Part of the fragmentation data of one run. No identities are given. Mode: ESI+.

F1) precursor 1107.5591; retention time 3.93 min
205.153  141
219.177  182
236.202  139
259.197  209
319.171  211
339.096  308
355.275  174
381.320  253
421.348  1000
422.350  209
424.360  163
439.362  932
440.368  349
457.370  376
571.398  189
597.367  202
668.523  139
739.244  154
841.383  147
847.153  154
875.020  156
994.950  180

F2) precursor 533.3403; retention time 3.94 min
177.117  907
188.027  401
194.091  393
213.089  1000
214.097  356
221.139  708
227.109  510
238.161  571
249.050  397
251.078  461
264.137  478
268.126  433
305.155  389
312.194  875
319.132  373
327.180  433
364.674  421
374.157  453
413.121  373
437.235  579
440.273  381
488.955  551

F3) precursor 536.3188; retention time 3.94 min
177.112  455
178.112  235
213.091  609
245.036  248
245.134  261
312.196  1000
326.203  312
328.026  210
341.124  253
367.057  224
420.167  226
420.213  332
423.210  226
435.225  218
463.247  458
474.309  218
479.253  232
498.286  240
501.165  216
526.317  256
534.170  232

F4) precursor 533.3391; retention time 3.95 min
177.110  314
200.127  225
213.092  291
219.079  243
229.157  271
243.095  223
272.203  250
303.094  225
305.145  245
309.183  289
312.197  1000
317.147  213
326.212  553
344.415  223
375.127  216
402.184  216
407.057  225
427.166  278
507.488  229
525.286  232
531.276  349
533.342  326

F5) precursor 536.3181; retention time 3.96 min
201.139  176
213.092  357
229.163  172
235.122  151
239.156  159
243.122  198
246.074  151
261.008  208
265.974  144
274.052  146
312.194  1000
313.200  735
335.041  208
378.208  171
415.183  147
428.187  154
456.006  183
479.245  270
505.216  159
523.269  204
534.230  166
534.274  300

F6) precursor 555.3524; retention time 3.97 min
171.101  590
191.029  680
221.146  680
243.148  577
255.166  667
307.040  570
312.194  692
327.200  570
337.107  1000
393.706  724
410.102  564
411.148  885
414.105  686
439.060  635
440.200  590
456.226  731
474.989  654
490.270  667
504.193  673
513.319  647
523.265  942
536.020  660

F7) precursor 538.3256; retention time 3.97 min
199.126  532
207.104  636
213.097  557
230.155  660
243.124  483
247.093  640
283.187  483
285.204  512
317.002  493
328.217  630
334.077  596
346.846  709
350.193  527
364.159  502
394.180  522
395.480  478
423.709  665
433.113  478
535.276  640
535.297  847
535.793  645
536.286  1000

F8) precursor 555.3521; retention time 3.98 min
177.111  1000
177.140  712
196.083  759
199.125  835
221.132  653
225.109  624
284.080  571
296.993  559
317.147  594
319.128  565
326.224  618
333.164  724
347.171  606
390.119  577
400.162  753
408.016  541
431.157  553
484.150  559
523.271  653
529.084  553
535.963  583
551.300  653

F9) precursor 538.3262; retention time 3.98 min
203.013  442
215.095  523
229.154  508
235.110  513
249.145  655
271.110  447
273.166  447
291.088  492
299.186  502
312.193  594
326.203  513
374.780  523
376.456  452
379.123  508
381.072  447
395.476  599
409.097  487
412.125  457
436.074  497
495.994  502
535.272  1000
535.303  614

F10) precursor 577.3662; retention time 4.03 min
177.113  475
188.103  510
209.116  629
221.139  767
243.128  436
262.124  1000
309.189  723
326.209  738
327.115  510
327.204  555
383.660  658
429.000  495
437.267  505
454.944  446
470.145  436
478.257  465
482.738  599
517.125  470
544.301  456
551.029  589
560.235  485
575.209  446

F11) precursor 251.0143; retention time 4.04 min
181.076  174
215.041  83
216.045  1000
216.089  56
217.051  204
218.039  219
249.105  47
251.015  910

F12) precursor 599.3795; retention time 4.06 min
221.140  1000
230.158  573
265.170  606
268.173  547
283.154  580
283.172  606
309.982  620
326.227  660
327.083  640
334.150  540
346.069  613
353.212  767
355.140  713
387.076  613
421.155  586
482.707  646
496.146  553
523.207  693
525.310  553
526.304  633
562.359  626
597.426  547

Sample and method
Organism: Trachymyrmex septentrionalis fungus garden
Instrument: maXis
This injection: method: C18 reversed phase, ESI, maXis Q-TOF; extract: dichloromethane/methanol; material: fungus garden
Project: NSF T septentrionalis Fungus Gardens Extracts 01
MassIVE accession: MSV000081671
